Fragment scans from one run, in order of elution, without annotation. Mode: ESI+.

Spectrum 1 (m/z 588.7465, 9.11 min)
(216.9240, 100%)
(563.3779, 100%)
(117.0895, 93%)
(302.2077, 90%)
(329.1959, 77%)
(588.7393, 73%)
(305.8712, 71%)
(447.2873, 71%)
(184.8898, 69%)
(186.1265, 67%)
(81.0313, 63%)
(226.9525, 62%)
(243.1634, 62%)
(560.0797, 61%)

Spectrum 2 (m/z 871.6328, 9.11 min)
(871.6302, 100%)
(226.9530, 25%)
(621.4190, 25%)
(175.1327, 24%)
(870.1226, 17%)
(505.3377, 17%)
(737.5095, 15%)
(389.2588, 14%)
(362.9241, 14%)
(117.0901, 13%)
(331.2219, 13%)
(566.8785, 12%)
(853.5839, 12%)
(679.4675, 11%)

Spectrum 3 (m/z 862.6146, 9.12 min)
(859.0808, 100%)
(858.5810, 69%)
(859.5847, 62%)
(117.0887, 38%)
(226.9489, 38%)
(679.4590, 24%)
(859.0211, 22%)
(505.3447, 22%)
(233.1760, 22%)
(447.2968, 21%)
(556.8702, 21%)
(244.1665, 18%)
(621.4245, 18%)
(331.2276, 17%)

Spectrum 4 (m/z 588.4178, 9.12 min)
(389.2484, 100%)
(563.3688, 90%)
(117.0892, 61%)
(409.2722, 58%)
(352.8790, 41%)
(438.2903, 40%)
(503.3332, 38%)
(371.2428, 38%)
(588.4255, 36%)
(387.2355, 36%)
(467.3338, 34%)

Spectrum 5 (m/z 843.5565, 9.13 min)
(843.5587, 100%)
(841.5783, 18%)
(841.2327, 9%)
(841.0862, 9%)
(226.9485, 9%)
(841.9170, 8%)
(87.0433, 7%)
(821.0522, 6%)
(820.5441, 5%)
(840.1066, 4%)
(814.5391, 3%)
(840.9088, 3%)
(840.9407, 3%)
(117.0927, 3%)

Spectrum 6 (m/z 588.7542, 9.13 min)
(247.8289, 100%)
(248.1670, 78%)
(81.0314, 76%)
(352.8935, 73%)
(117.0921, 67%)
(447.2852, 65%)
(226.9488, 63%)
(184.8920, 57%)
(387.2351, 56%)
(244.1644, 52%)
(273.1885, 52%)
(158.9642, 48%)
(371.2311, 48%)
(525.8568, 45%)

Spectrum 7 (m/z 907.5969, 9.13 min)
(873.6061, 100%)
(874.1058, 83%)
(874.6089, 37%)
(226.9521, 20%)
(875.1065, 19%)
(872.5859, 11%)
(875.6093, 9%)
(158.9630, 8%)
(873.5427, 8%)
(873.1005, 7%)
(907.5929, 6%)
(880.9229, 5%)
(873.9428, 5%)
(184.8906, 5%)

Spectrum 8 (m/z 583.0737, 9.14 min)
(267.1773, 100%)
(409.2668, 90%)
(81.0300, 88%)
(244.1688, 84%)
(158.9646, 81%)
(273.1845, 73%)
(117.0929, 62%)
(242.8482, 57%)
(580.0435, 52%)
(233.1739, 50%)
(115.0742, 45%)
(362.9279, 42%)
(159.1414, 40%)
(370.2170, 39%)

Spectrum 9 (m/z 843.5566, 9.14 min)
(843.5594, 100%)
(841.5779, 17%)
(841.0762, 9%)
(841.9095, 7%)
(87.0439, 5%)
(821.0537, 5%)
(820.5593, 4%)
(821.5609, 4%)
(841.2324, 3%)
(226.9509, 3%)
(822.0662, 2%)
(814.5351, 1%)
(840.5840, 1%)
(792.0406, 1%)

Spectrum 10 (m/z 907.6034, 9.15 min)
(873.6042, 100%)
(874.1022, 87%)
(874.6023, 39%)
(875.1085, 19%)
(872.5896, 14%)
(880.6193, 11%)
(226.9527, 10%)
(875.6180, 9%)
(873.0877, 8%)
(362.9279, 6%)
(903.6249, 5%)
(881.2956, 5%)
(903.1390, 5%)
(184.8927, 5%)

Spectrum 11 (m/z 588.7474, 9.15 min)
(215.1454, 100%)
(505.3342, 64%)
(216.9200, 63%)
(117.0915, 58%)
(184.8904, 50%)
(226.9556, 46%)
(244.1625, 45%)
(352.7896, 44%)
(389.2535, 44%)
(582.3690, 40%)
(467.3023, 38%)
(252.8729, 37%)
(273.6939, 37%)
(503.3170, 36%)

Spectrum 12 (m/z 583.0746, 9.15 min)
(247.8322, 100%)
(447.2904, 90%)
(99.0788, 76%)
(438.2848, 73%)
(331.2119, 65%)
(580.0517, 57%)
(158.9669, 56%)
(389.2379, 52%)
(267.1692, 48%)
(302.2086, 47%)
(164.9186, 46%)
(215.1447, 41%)
(438.7835, 41%)
(351.2313, 40%)

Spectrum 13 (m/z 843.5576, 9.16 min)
(843.5598, 100%)
(841.5785, 12%)
(841.0853, 9%)
(820.5542, 7%)
(841.9211, 5%)
(841.2402, 3%)
(821.0521, 3%)
(840.9000, 2%)
(87.0445, 2%)
(821.5754, 2%)
(226.9495, 1%)
(791.5273, 1%)
(841.0170, 1%)
(792.0413, 1%)

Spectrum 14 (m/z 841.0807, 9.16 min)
(820.5581, 100%)
(841.0856, 77%)
(821.0547, 76%)
(821.5521, 49%)
(87.0446, 41%)
(226.9539, 39%)
(791.5461, 29%)
(822.0667, 29%)
(792.0320, 23%)
(362.9233, 20%)
(837.5683, 19%)
(763.5155, 18%)
(798.0564, 16%)
(822.5765, 15%)

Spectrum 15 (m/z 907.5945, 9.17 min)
(874.1103, 100%)
(873.6035, 85%)
(874.6080, 48%)
(875.1118, 20%)
(226.9515, 16%)
(875.6336, 9%)
(907.5977, 8%)
(904.1162, 7%)
(903.1154, 7%)
(880.9548, 6%)
(880.6089, 6%)
(904.6602, 5%)
(873.0795, 5%)
(873.8968, 5%)

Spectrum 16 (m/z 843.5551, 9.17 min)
(843.5574, 100%)
(841.5770, 14%)
(841.0746, 9%)
(820.5543, 6%)
(841.9093, 5%)
(821.0515, 4%)
(87.0443, 4%)
(841.2372, 3%)
(821.5638, 2%)
(814.5317, 1%)
(226.9517, 1%)
(792.0443, 1%)
(792.5355, 1%)
(840.8958, 1%)

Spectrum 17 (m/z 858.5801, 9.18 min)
(858.5821, 100%)
(226.9505, 15%)
(158.9623, 11%)
(244.1661, 9%)
(505.3372, 9%)
(186.1250, 8%)
(621.4284, 8%)
(856.6039, 8%)
(835.0694, 7%)
(836.5857, 7%)
(352.9005, 7%)
(503.3213, 7%)
(389.2505, 7%)
(233.1721, 6%)

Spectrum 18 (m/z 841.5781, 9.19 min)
(841.5906, 100%)
(821.0560, 68%)
(820.5565, 60%)
(821.5625, 50%)
(87.0453, 38%)
(226.9530, 31%)
(839.5814, 15%)
(203.1212, 15%)
(839.5313, 12%)
(792.0447, 11%)
(820.9797, 11%)
(306.6716, 10%)
(797.5421, 10%)
(822.0544, 10%)

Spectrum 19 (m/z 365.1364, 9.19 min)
(365.1340, 100%)
(226.9541, 12%)
(90.9753, 12%)
(158.9599, 10%)
(363.2403, 4%)
(184.8902, 3%)
(295.0473, 2%)
(163.0704, 1%)
(299.1613, 1%)
(325.1480, 1%)
(340.0142, 1%)
(243.0987, 1%)
(105.0323, 1%)
(129.9880, 1%)

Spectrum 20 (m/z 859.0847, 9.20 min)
(859.0817, 100%)
(857.5695, 32%)
(226.9524, 28%)
(157.1231, 13%)
(184.8863, 11%)
(389.2538, 11%)
(836.0776, 11%)
(117.0886, 10%)
(679.4549, 10%)
(352.8001, 10%)
(855.5884, 10%)
(244.1618, 9%)
(856.1142, 9%)
(233.1737, 8%)

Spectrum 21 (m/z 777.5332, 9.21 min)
(777.5341, 100%)
(226.9553, 17%)
(774.5205, 11%)
(698.4484, 8%)
(775.0638, 8%)
(775.8347, 7%)
(472.8952, 6%)
(157.1232, 6%)
(756.8425, 6%)
(215.1639, 5%)
(174.1231, 4%)
(705.4814, 4%)
(257.1627, 4%)
(158.9629, 4%)

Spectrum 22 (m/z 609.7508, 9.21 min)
(609.7483, 100%)
(590.0701, 22%)
(590.7207, 12%)
(336.9268, 10%)
(200.9503, 9%)
(606.6393, 7%)
(560.2512, 6%)
(339.1560, 6%)
(497.3242, 5%)
(108.0872, 5%)
(208.9404, 5%)
(574.9971, 5%)
(336.8932, 5%)
(250.8718, 5%)

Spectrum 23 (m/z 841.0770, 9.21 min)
(841.0764, 100%)
(226.9521, 72%)
(820.5579, 65%)
(821.5549, 56%)
(821.0450, 50%)
(791.5273, 38%)
(158.9645, 36%)
(792.0270, 30%)
(87.0438, 26%)
(203.1247, 25%)
(90.9755, 21%)
(822.0591, 21%)
(822.0095, 17%)
(566.8785, 17%)

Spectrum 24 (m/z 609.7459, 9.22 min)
(609.7476, 100%)
(200.9513, 8%)
(590.0829, 7%)
(117.0924, 7%)
(590.3940, 7%)
(226.9498, 6%)
(404.9193, 4%)
(87.0431, 4%)
(606.4406, 4%)
(233.1695, 3%)
(311.0323, 3%)
(344.8930, 3%)
(184.8890, 3%)
(305.2011, 3%)

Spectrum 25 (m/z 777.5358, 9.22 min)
(777.5367, 100%)
(157.1252, 7%)
(226.9532, 7%)
(775.5455, 5%)
(773.8543, 4%)
(775.0632, 4%)
(227.8147, 4%)
(689.0703, 4%)
(90.9759, 3%)
(641.9257, 3%)
(200.9510, 3%)
(444.9596, 3%)
(712.5573, 3%)
(774.5330, 3%)

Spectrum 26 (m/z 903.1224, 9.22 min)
(903.1252, 100%)
(901.6058, 24%)
(226.9529, 18%)
(874.1023, 15%)
(873.5997, 13%)
(900.6388, 10%)
(899.9539, 9%)
(874.6093, 8%)
(899.6121, 6%)
(587.5579, 6%)
(880.6070, 5%)
(900.1486, 5%)
(880.2744, 4%)
(233.1706, 4%)

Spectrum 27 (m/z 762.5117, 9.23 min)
(762.5161, 100%)
(226.9512, 26%)
(760.0258, 13%)
(760.5346, 13%)
(101.0710, 11%)
(739.5008, 7%)
(235.1603, 7%)
(233.1726, 6%)
(691.3555, 6%)
(727.9668, 6%)
(757.1993, 6%)
(218.9204, 6%)
(621.4335, 6%)
(624.7447, 5%)

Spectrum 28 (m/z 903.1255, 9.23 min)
(903.1257, 100%)
(901.6196, 21%)
(226.9512, 15%)
(880.6077, 10%)
(900.1341, 9%)
(873.6058, 8%)
(899.2662, 7%)
(901.1505, 5%)
(900.6362, 4%)
(899.6140, 4%)
(874.1039, 4%)
(880.2759, 3%)
(430.9087, 3%)
(230.9836, 3%)

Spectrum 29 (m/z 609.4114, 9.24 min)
(609.4136, 100%)
(590.0696, 7%)
(200.9526, 5%)
(606.4206, 4%)
(186.1225, 4%)
(90.9763, 4%)
(233.1782, 3%)
(295.1641, 3%)
(226.9501, 3%)
(597.4478, 3%)
(606.6234, 3%)
(158.9651, 3%)
(164.9075, 2%)
(184.8885, 2%)

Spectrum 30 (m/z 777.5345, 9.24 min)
(777.5345, 100%)
(775.0489, 5%)
(200.9517, 3%)
(215.1587, 3%)
(773.8605, 3%)
(368.9854, 3%)
(226.9542, 3%)
(87.0488, 3%)
(404.9251, 2%)
(602.5339, 2%)
(252.8678, 2%)
(552.7599, 2%)
(774.1720, 2%)
(99.0802, 2%)

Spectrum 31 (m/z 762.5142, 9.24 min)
(762.5129, 100%)
(226.9566, 9%)
(760.8469, 7%)
(158.9653, 6%)
(739.5121, 6%)
(101.0704, 6%)
(87.0414, 5%)
(758.5138, 5%)
(99.0796, 5%)
(273.1866, 5%)
(740.0109, 5%)
(760.0321, 5%)
(760.5725, 5%)
(235.1600, 4%)

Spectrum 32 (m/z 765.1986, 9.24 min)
(762.5176, 100%)
(763.0138, 89%)
(763.5112, 42%)
(765.2003, 34%)
(226.9507, 25%)
(739.5108, 11%)
(430.9066, 10%)
(763.2132, 10%)
(99.0802, 8%)
(762.8698, 8%)
(740.0201, 7%)
(737.5010, 6%)
(157.1231, 6%)
(710.4938, 5%)

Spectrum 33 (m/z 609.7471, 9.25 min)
(609.7474, 100%)
(175.1360, 4%)
(117.0941, 3%)
(286.8526, 2%)
(186.1255, 2%)
(247.8259, 2%)
(81.0311, 2%)
(590.3986, 2%)
(200.9279, 2%)
(273.2211, 1%)
(184.8885, 1%)
(90.9761, 1%)
(226.9497, 1%)
(437.2804, 1%)

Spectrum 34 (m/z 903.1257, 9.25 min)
(903.1265, 100%)
(901.6077, 17%)
(226.9476, 6%)
(900.6404, 5%)
(900.1478, 4%)
(880.2704, 4%)
(880.6061, 4%)
(880.9485, 3%)
(874.1000, 3%)
(901.1298, 3%)
(899.6103, 3%)
(881.6118, 3%)
(587.5439, 2%)
(873.6072, 2%)

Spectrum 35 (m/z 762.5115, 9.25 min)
(762.5103, 100%)
(740.0114, 9%)
(760.0339, 8%)
(226.9539, 8%)
(101.0697, 7%)
(739.5167, 7%)
(760.5309, 6%)
(488.8799, 5%)
(740.5034, 5%)
(99.0804, 5%)
(158.9569, 4%)
(728.4606, 4%)
(264.1823, 4%)
(748.5123, 4%)

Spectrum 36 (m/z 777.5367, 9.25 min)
(777.5347, 100%)
(775.0651, 7%)
(775.5496, 5%)
(158.9629, 5%)
(99.0795, 4%)
(226.9549, 4%)
(774.2027, 3%)
(423.0176, 3%)
(757.0182, 3%)
(369.7981, 3%)
(424.7603, 3%)
(132.9890, 2%)
(216.9208, 2%)
(243.9376, 2%)

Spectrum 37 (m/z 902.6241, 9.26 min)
(902.6234, 100%)
(900.1475, 7%)
(226.9504, 6%)
(900.6593, 4%)
(880.9392, 3%)
(158.9637, 2%)
(899.2876, 2%)
(872.5725, 2%)
(566.8861, 2%)
(498.8962, 2%)
(873.5917, 2%)
(430.9169, 1%)
(587.5528, 1%)
(873.0754, 1%)

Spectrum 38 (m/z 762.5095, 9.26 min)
(762.5133, 100%)
(226.9518, 18%)
(739.5076, 11%)
(760.0353, 11%)
(216.9229, 8%)
(760.5318, 6%)
(352.7994, 5%)
(740.5125, 5%)
(556.7542, 5%)
(488.8686, 4%)
(621.4132, 4%)
(206.1402, 4%)
(306.2088, 4%)
(99.0821, 4%)

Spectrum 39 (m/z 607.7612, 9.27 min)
(200.9508, 100%)
(81.0309, 77%)
(605.3778, 77%)
(604.4085, 71%)
(184.8895, 65%)
(247.8321, 56%)
(273.1902, 46%)
(331.2069, 43%)
(604.4637, 40%)
(286.8638, 36%)
(175.1367, 36%)
(505.3359, 33%)
(563.3810, 33%)
(503.3239, 32%)

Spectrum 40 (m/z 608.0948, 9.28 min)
(117.0920, 100%)
(605.4222, 53%)
(175.1311, 49%)
(584.4129, 47%)
(602.4115, 39%)
(389.2527, 37%)
(503.3187, 37%)
(604.3932, 35%)
(605.8636, 34%)
(253.8873, 33%)
(604.9115, 33%)
(255.1581, 31%)
(472.9047, 30%)
(447.2934, 29%)

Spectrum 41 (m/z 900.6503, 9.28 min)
(226.9506, 100%)
(900.6516, 81%)
(880.6121, 65%)
(880.9519, 50%)
(872.5842, 42%)
(898.9519, 36%)
(737.4951, 34%)
(880.2785, 32%)
(505.3377, 32%)
(899.1337, 30%)
(679.4568, 30%)
(352.7982, 29%)
(184.8913, 28%)
(158.9647, 28%)

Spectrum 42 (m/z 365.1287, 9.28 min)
(90.9763, 100%)
(158.9646, 93%)
(226.9492, 87%)
(363.2457, 42%)
(252.8777, 29%)
(184.8868, 26%)
(227.9574, 9%)
(292.1240, 9%)
(185.8854, 8%)
(309.1288, 7%)
(299.1207, 7%)
(362.2272, 6%)
(97.0658, 6%)
(363.0746, 6%)

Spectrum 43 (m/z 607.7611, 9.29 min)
(389.2484, 100%)
(186.1239, 80%)
(215.1405, 75%)
(524.3463, 66%)
(273.1834, 62%)
(233.1753, 61%)
(213.1078, 59%)
(117.0889, 56%)
(605.4059, 54%)
(603.4144, 53%)
(604.4061, 49%)
(604.3500, 47%)
(247.8310, 46%)
(445.2721, 45%)

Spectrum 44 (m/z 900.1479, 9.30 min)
(900.1365, 100%)
(226.9504, 89%)
(880.6095, 61%)
(362.9229, 34%)
(561.3601, 31%)
(352.8038, 29%)
(680.4523, 28%)
(881.2952, 28%)
(563.3781, 27%)
(737.4996, 24%)
(880.9389, 24%)
(880.2859, 23%)
(587.5447, 22%)
(158.9622, 22%)

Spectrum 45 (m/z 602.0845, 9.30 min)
(226.9502, 100%)
(599.3987, 36%)
(117.0908, 31%)
(599.0549, 29%)
(247.8257, 29%)
(599.7303, 29%)
(90.9769, 28%)
(158.9645, 24%)
(362.9192, 22%)
(244.1682, 22%)
(99.0809, 19%)
(488.7888, 17%)
(600.4046, 16%)
(600.0643, 16%)

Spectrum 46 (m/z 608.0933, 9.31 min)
(389.2522, 100%)
(117.0903, 87%)
(331.2037, 69%)
(186.1244, 45%)
(244.1607, 43%)
(505.3298, 37%)
(329.1911, 34%)
(99.0757, 34%)
(605.3820, 32%)
(81.0306, 31%)
(248.1671, 31%)
(325.2202, 29%)
(351.2234, 29%)
(200.9523, 28%)

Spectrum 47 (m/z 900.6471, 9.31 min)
(900.6514, 100%)
(880.6147, 59%)
(226.9472, 45%)
(430.9189, 44%)
(873.0794, 37%)
(737.5101, 36%)
(872.5839, 35%)
(389.2459, 32%)
(563.3773, 31%)
(158.9636, 28%)
(447.2915, 24%)
(505.3443, 23%)
(881.2767, 23%)
(362.9229, 21%)

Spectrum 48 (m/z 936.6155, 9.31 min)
(902.6197, 100%)
(903.1251, 91%)
(903.6285, 46%)
(226.9502, 41%)
(904.1210, 36%)
(902.1109, 18%)
(904.6282, 14%)
(158.9617, 12%)
(901.6014, 11%)
(932.6219, 10%)
(880.6063, 9%)
(430.9160, 8%)
(872.5707, 7%)
(184.8901, 7%)

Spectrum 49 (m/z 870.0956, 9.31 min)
(849.5834, 100%)
(850.0751, 71%)
(870.1020, 36%)
(850.5819, 32%)
(87.0440, 31%)
(226.9497, 23%)
(851.0695, 22%)
(821.0566, 20%)
(866.6049, 20%)
(820.5500, 18%)
(430.9119, 16%)
(90.9742, 15%)
(117.0878, 15%)
(158.9645, 14%)

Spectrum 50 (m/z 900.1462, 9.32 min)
(900.1492, 100%)
(226.9481, 50%)
(880.9540, 33%)
(872.5718, 28%)
(505.3359, 26%)
(621.4182, 19%)
(679.4501, 18%)
(158.9639, 16%)
(880.5961, 15%)
(795.5481, 15%)
(117.0917, 14%)
(841.9207, 13%)
(898.1826, 13%)
(881.6226, 12%)

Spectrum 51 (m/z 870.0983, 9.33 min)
(849.5682, 100%)
(870.1047, 98%)
(850.0809, 96%)
(850.5775, 50%)
(226.9500, 48%)
(820.5531, 30%)
(851.0792, 22%)
(826.5717, 20%)
(87.0418, 20%)
(566.8810, 18%)
(821.0577, 18%)
(158.9606, 18%)
(866.0991, 18%)
(827.0917, 18%)

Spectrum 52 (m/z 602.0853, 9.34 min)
(226.9507, 100%)
(90.9756, 65%)
(186.1212, 62%)
(158.9644, 59%)
(599.3948, 58%)
(599.7315, 54%)
(447.2969, 48%)
(362.9261, 45%)
(389.2482, 44%)
(467.3075, 41%)
(400.2596, 32%)
(438.7859, 31%)
(496.8255, 31%)
(409.2645, 30%)

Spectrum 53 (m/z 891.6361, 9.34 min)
(888.0981, 100%)
(887.5932, 62%)
(888.6022, 54%)
(226.9494, 32%)
(889.1040, 30%)
(244.1653, 21%)
(563.3798, 20%)
(158.9632, 20%)
(795.5387, 17%)
(865.5957, 17%)
(447.2929, 16%)
(889.6083, 15%)
(101.0969, 15%)
(737.5058, 15%)

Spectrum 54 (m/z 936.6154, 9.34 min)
(903.1283, 100%)
(902.6254, 97%)
(903.6243, 50%)
(226.9523, 26%)
(904.1332, 17%)
(880.9469, 10%)
(901.6129, 10%)
(902.1129, 7%)
(872.6022, 7%)
(880.6132, 6%)
(904.6383, 6%)
(903.5461, 6%)
(932.6422, 5%)
(902.3146, 5%)

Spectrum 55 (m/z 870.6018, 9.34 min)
(850.0690, 100%)
(849.5717, 85%)
(870.6017, 49%)
(850.5812, 43%)
(226.9497, 39%)
(158.9680, 26%)
(821.5509, 22%)
(820.5613, 22%)
(821.0536, 22%)
(362.9338, 19%)
(866.5942, 19%)
(87.0438, 18%)
(798.0419, 13%)
(851.0760, 13%)

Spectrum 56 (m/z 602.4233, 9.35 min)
(599.3986, 100%)
(226.9552, 89%)
(599.7299, 84%)
(81.0308, 65%)
(447.3011, 53%)
(600.0639, 53%)
(247.8314, 49%)
(117.0895, 48%)
(215.1473, 47%)
(158.9638, 44%)
(409.2650, 43%)
(409.7605, 42%)
(496.3292, 41%)
(248.1634, 40%)

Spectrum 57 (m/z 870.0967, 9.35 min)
(850.0723, 100%)
(870.1013, 74%)
(849.5707, 74%)
(226.9487, 67%)
(850.5835, 52%)
(430.9055, 24%)
(866.1011, 22%)
(851.0912, 22%)
(866.6049, 20%)
(821.0673, 20%)
(566.8815, 20%)
(820.5593, 19%)
(826.5705, 18%)
(417.2407, 17%)

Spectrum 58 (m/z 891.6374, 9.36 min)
(888.1050, 100%)
(887.6039, 84%)
(888.6033, 56%)
(226.9497, 27%)
(889.1144, 22%)
(621.4183, 20%)
(244.1647, 18%)
(302.2054, 16%)
(101.0947, 15%)
(889.5910, 15%)
(175.1311, 13%)
(864.5956, 13%)
(233.1750, 12%)
(865.0963, 12%)

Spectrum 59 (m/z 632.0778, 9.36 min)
(609.7505, 100%)
(226.9505, 91%)
(609.4118, 87%)
(610.0820, 58%)
(158.9657, 44%)
(610.4130, 36%)
(629.0998, 28%)
(362.9221, 21%)
(629.4273, 20%)
(628.7543, 17%)
(498.9084, 13%)
(610.0378, 11%)
(294.9427, 11%)
(90.9770, 10%)

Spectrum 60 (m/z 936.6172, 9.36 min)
(902.6275, 100%)
(903.1245, 79%)
(903.6251, 50%)
(904.1326, 30%)
(226.9544, 26%)
(904.6638, 10%)
(362.9251, 7%)
(902.1169, 7%)
(200.9536, 6%)
(872.5541, 6%)
(936.6212, 6%)
(158.9615, 6%)
(880.6132, 6%)
(634.8854, 6%)

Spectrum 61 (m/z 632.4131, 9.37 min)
(609.7479, 100%)
(226.9499, 58%)
(609.4171, 52%)
(610.0754, 37%)
(158.9650, 23%)
(610.4203, 22%)
(430.9141, 22%)
(629.0848, 22%)
(90.9768, 20%)
(628.7574, 14%)
(362.9300, 12%)
(629.4391, 11%)
(628.7180, 9%)
(609.3622, 8%)

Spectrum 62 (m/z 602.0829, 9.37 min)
(226.9490, 100%)
(600.0672, 50%)
(117.0922, 48%)
(158.9645, 46%)
(599.7312, 39%)
(599.4004, 34%)
(247.8298, 33%)
(248.1689, 30%)
(467.8189, 29%)
(90.9735, 27%)
(438.2811, 25%)
(362.9232, 21%)
(81.0316, 21%)
(371.2476, 20%)

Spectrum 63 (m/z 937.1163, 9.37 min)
(902.6246, 100%)
(903.1255, 82%)
(903.6280, 59%)
(226.9510, 28%)
(904.6244, 15%)
(430.9133, 14%)
(158.9672, 13%)
(904.1344, 10%)
(933.1507, 9%)
(362.9225, 9%)
(880.9180, 7%)
(872.5864, 7%)
(880.2814, 6%)
(901.5970, 6%)

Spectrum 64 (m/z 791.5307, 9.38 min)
(791.5314, 100%)
(226.9514, 21%)
(789.5583, 19%)
(488.8741, 14%)
(789.0580, 14%)
(765.5303, 11%)
(158.9671, 10%)
(765.1954, 10%)
(216.9233, 8%)
(252.8753, 7%)
(756.4847, 7%)
(764.8661, 7%)
(352.8958, 7%)
(556.8445, 6%)

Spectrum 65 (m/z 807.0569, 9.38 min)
(807.0547, 100%)
(226.9503, 54%)
(805.5489, 27%)
(498.8997, 17%)
(783.5537, 17%)
(782.8672, 16%)
(804.2294, 14%)
(362.9229, 11%)
(750.8450, 11%)
(620.0823, 8%)
(728.3430, 8%)
(158.9642, 8%)
(334.9005, 8%)
(804.0747, 8%)

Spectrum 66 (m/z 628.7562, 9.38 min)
(609.4152, 100%)
(628.7598, 92%)
(609.7473, 80%)
(226.9513, 50%)
(610.0728, 37%)
(610.4204, 30%)
(337.1066, 17%)
(158.9713, 14%)
(184.8851, 12%)
(294.9308, 12%)
(90.9797, 12%)
(489.7767, 11%)
(200.9515, 10%)
(252.8759, 10%)

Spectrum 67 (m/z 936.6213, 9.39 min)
(902.6286, 100%)
(903.1271, 63%)
(903.6287, 48%)
(226.9515, 36%)
(904.1282, 12%)
(932.1425, 12%)
(932.6478, 11%)
(880.9472, 10%)
(933.1517, 10%)
(936.6267, 7%)
(158.9633, 7%)
(904.6324, 7%)
(902.1332, 7%)
(634.8845, 6%)

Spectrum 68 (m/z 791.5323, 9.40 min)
(791.5327, 100%)
(789.5557, 18%)
(226.9502, 10%)
(769.0473, 9%)
(789.0566, 9%)
(765.5251, 8%)
(764.8597, 8%)
(556.8580, 7%)
(768.5401, 7%)
(362.9228, 7%)
(764.8153, 7%)
(488.7740, 6%)
(81.0325, 6%)
(789.8639, 5%)

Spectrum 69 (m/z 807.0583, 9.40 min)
(807.0604, 100%)
(805.5258, 36%)
(226.9527, 23%)
(782.8508, 8%)
(429.2675, 8%)
(804.5682, 8%)
(430.9163, 7%)
(805.1227, 6%)
(764.5237, 6%)
(764.1631, 6%)
(764.5527, 6%)
(779.5346, 6%)
(802.8815, 6%)
(783.5158, 5%)

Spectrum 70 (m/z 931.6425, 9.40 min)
(931.6458, 100%)
(902.6261, 50%)
(903.1265, 49%)
(226.9503, 31%)
(903.6242, 17%)
(294.9334, 11%)
(928.5997, 11%)
(158.9634, 10%)
(624.8470, 9%)
(930.1425, 8%)
(162.9046, 7%)
(388.8477, 7%)
(216.9262, 7%)
(430.9329, 7%)

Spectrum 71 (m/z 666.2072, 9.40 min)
(226.9511, 100%)
(666.2092, 67%)
(430.9148, 66%)
(362.9263, 47%)
(158.9619, 33%)
(609.4205, 22%)
(664.4592, 18%)
(663.0969, 17%)
(243.9410, 16%)
(663.4773, 16%)
(653.2820, 14%)
(663.4212, 14%)
(227.9547, 13%)
(639.1016, 12%)

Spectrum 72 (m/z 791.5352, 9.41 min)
(791.5387, 100%)
(226.9496, 16%)
(764.8547, 11%)
(789.0571, 9%)
(789.5529, 8%)
(765.5256, 7%)
(420.8829, 7%)
(765.2084, 7%)
(765.8607, 7%)
(184.8924, 7%)
(757.5192, 7%)
(216.9208, 6%)
(768.5431, 5%)
(739.5066, 5%)

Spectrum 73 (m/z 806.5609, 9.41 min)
(806.5562, 100%)
(226.9518, 24%)
(158.9646, 10%)
(362.9237, 9%)
(804.0807, 8%)
(430.9193, 7%)
(498.9060, 6%)
(804.5709, 5%)
(783.2227, 4%)
(337.1117, 4%)
(699.9933, 4%)
(132.9890, 4%)
(363.9305, 3%)
(802.8120, 3%)

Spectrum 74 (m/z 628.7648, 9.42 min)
(628.7606, 100%)
(226.9489, 43%)
(158.9646, 19%)
(609.4183, 14%)
(90.9786, 14%)
(609.7534, 13%)
(610.0826, 12%)
(398.2811, 6%)
(590.8079, 6%)
(305.8642, 5%)
(626.5018, 5%)
(559.5187, 5%)
(625.4494, 5%)
(626.6233, 5%)

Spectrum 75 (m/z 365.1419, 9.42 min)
(365.1364, 100%)
(226.9512, 21%)
(158.9646, 17%)
(90.9759, 14%)
(184.8843, 5%)
(363.2462, 5%)
(363.1754, 3%)
(362.2386, 2%)
(162.9982, 2%)
(229.0028, 2%)
(294.9497, 2%)
(243.0919, 2%)
(320.8691, 2%)
(129.9853, 2%)

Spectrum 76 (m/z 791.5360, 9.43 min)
(791.5339, 100%)
(789.5598, 13%)
(226.9567, 11%)
(768.5400, 7%)
(764.8604, 7%)
(789.0636, 6%)
(763.0161, 4%)
(769.5298, 4%)
(158.9669, 4%)
(788.0413, 3%)
(362.9250, 3%)
(788.9801, 3%)
(354.8893, 3%)
(765.1944, 3%)

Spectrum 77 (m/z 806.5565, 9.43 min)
(806.5569, 100%)
(226.9520, 27%)
(362.9277, 17%)
(783.5343, 12%)
(804.5847, 9%)
(430.9189, 8%)
(498.8902, 7%)
(158.9648, 6%)
(498.9155, 5%)
(782.8694, 5%)
(804.0890, 4%)
(804.1962, 4%)
(783.8556, 4%)
(333.9572, 4%)

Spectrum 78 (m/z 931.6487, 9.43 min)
(931.6493, 100%)
(226.9508, 19%)
(902.6129, 10%)
(903.1243, 9%)
(901.5935, 9%)
(902.1039, 8%)
(216.9238, 6%)
(158.9657, 6%)
(903.6158, 5%)
(929.6429, 4%)
(929.7177, 4%)
(227.9545, 4%)
(880.9460, 4%)
(929.1948, 4%)

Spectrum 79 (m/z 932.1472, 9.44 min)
(932.1522, 100%)
(930.6386, 26%)
(226.9524, 18%)
(902.6208, 11%)
(901.5971, 10%)
(902.1037, 7%)
(929.6719, 6%)
(929.1746, 6%)
(903.1255, 5%)
(903.6254, 5%)
(430.9100, 4%)
(880.6038, 4%)
(117.0907, 3%)
(587.5620, 2%)

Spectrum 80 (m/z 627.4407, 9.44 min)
(226.9536, 100%)
(158.9645, 56%)
(625.3987, 49%)
(609.4182, 48%)
(81.0338, 45%)
(609.7550, 42%)
(216.9245, 30%)
(590.7040, 29%)
(594.7245, 27%)
(294.9335, 25%)
(380.2423, 24%)
(624.4235, 24%)
(248.1671, 24%)
(389.7701, 24%)

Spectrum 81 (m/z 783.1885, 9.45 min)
(783.1977, 100%)
(226.9491, 36%)
(781.5375, 33%)
(764.5311, 32%)
(764.1846, 29%)
(779.5066, 25%)
(206.1429, 19%)
(780.5156, 18%)
(762.5052, 15%)
(764.8696, 14%)
(781.1951, 12%)
(352.7975, 11%)
(90.9768, 11%)
(779.0110, 11%)

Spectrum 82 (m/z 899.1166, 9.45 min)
(878.5955, 100%)
(226.9509, 85%)
(879.0986, 81%)
(899.1147, 41%)
(879.6020, 38%)
(87.0453, 37%)
(880.9573, 32%)
(841.5884, 26%)
(158.9649, 23%)
(896.0834, 21%)
(894.6021, 20%)
(880.2725, 20%)
(896.6159, 19%)
(814.5291, 18%)

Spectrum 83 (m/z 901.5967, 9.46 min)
(901.5983, 100%)
(899.6190, 15%)
(899.1141, 12%)
(879.1002, 9%)
(226.9503, 7%)
(878.6010, 6%)
(880.6070, 5%)
(899.2762, 4%)
(430.9113, 3%)
(880.2802, 3%)
(879.5982, 3%)
(87.0447, 3%)
(873.0687, 3%)
(566.8854, 3%)

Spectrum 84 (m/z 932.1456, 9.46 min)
(932.1481, 100%)
(930.6328, 23%)
(226.9494, 13%)
(901.6044, 11%)
(902.6091, 7%)
(902.0958, 7%)
(929.1607, 6%)
(430.9182, 4%)
(929.6782, 3%)
(903.1210, 3%)
(928.1585, 2%)
(881.2844, 2%)
(737.4913, 2%)
(184.8837, 2%)

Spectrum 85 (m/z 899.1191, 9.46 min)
(879.0974, 100%)
(879.6046, 56%)
(899.1154, 55%)
(878.5944, 54%)
(226.9519, 51%)
(87.0438, 31%)
(880.2839, 27%)
(880.6093, 23%)
(880.1008, 20%)
(430.9132, 15%)
(158.9659, 14%)
(895.1127, 14%)
(842.2402, 14%)
(880.9434, 14%)

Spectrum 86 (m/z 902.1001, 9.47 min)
(902.1005, 100%)
(899.6234, 9%)
(879.1017, 9%)
(878.5941, 7%)
(900.1315, 5%)
(899.1261, 5%)
(226.9509, 4%)
(879.5958, 3%)
(880.6155, 3%)
(899.2812, 2%)
(158.9627, 2%)
(880.0913, 2%)
(880.9498, 2%)
(900.5541, 2%)

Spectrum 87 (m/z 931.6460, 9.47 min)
(931.6462, 100%)
(902.0973, 9%)
(901.5928, 8%)
(226.9503, 5%)
(929.6722, 4%)
(929.1574, 3%)
(903.1189, 3%)
(880.6193, 3%)
(902.6173, 2%)
(117.0904, 2%)
(902.5886, 2%)
(880.9471, 2%)
(158.9619, 2%)
(853.5868, 1%)

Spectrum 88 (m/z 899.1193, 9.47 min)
(878.5948, 100%)
(879.0953, 95%)
(899.1208, 72%)
(879.5955, 65%)
(87.0446, 64%)
(226.9539, 60%)
(880.6147, 46%)
(880.9462, 35%)
(880.1008, 31%)
(850.0891, 26%)
(850.5726, 26%)
(158.9672, 22%)
(362.9248, 20%)
(430.9118, 19%)

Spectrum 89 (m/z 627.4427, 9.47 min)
(226.9514, 100%)
(158.9637, 69%)
(215.1456, 62%)
(447.2972, 58%)
(244.1652, 52%)
(345.2390, 51%)
(331.2058, 41%)
(389.2485, 39%)
(467.3150, 38%)
(625.4827, 38%)
(329.2015, 34%)
(621.4296, 34%)
(200.9492, 32%)
(589.6136, 29%)

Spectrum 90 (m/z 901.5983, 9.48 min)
(901.6002, 100%)
(899.6223, 13%)
(878.5948, 10%)
(899.1264, 8%)
(879.1006, 8%)
(226.9502, 5%)
(879.5884, 4%)
(880.6107, 4%)
(899.2781, 3%)
(850.0790, 2%)
(430.9138, 2%)
(880.1062, 2%)
(880.9430, 2%)
(87.0444, 2%)

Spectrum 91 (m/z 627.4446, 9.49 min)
(226.9510, 100%)
(158.9645, 71%)
(117.0893, 49%)
(625.4042, 49%)
(409.2678, 46%)
(563.3863, 37%)
(447.2950, 33%)
(99.0775, 29%)
(186.1218, 29%)
(90.9739, 28%)
(215.1417, 27%)
(81.0300, 26%)
(175.1291, 26%)
(352.8912, 26%)

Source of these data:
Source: Homo sapiens
Mass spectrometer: maXis
Study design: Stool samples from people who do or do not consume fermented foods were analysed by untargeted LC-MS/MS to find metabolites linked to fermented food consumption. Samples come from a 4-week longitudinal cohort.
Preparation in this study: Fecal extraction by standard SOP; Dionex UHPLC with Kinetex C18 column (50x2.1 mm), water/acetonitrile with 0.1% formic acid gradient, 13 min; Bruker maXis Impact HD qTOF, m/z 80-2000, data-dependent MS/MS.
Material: feces
Data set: Danone fermentation study
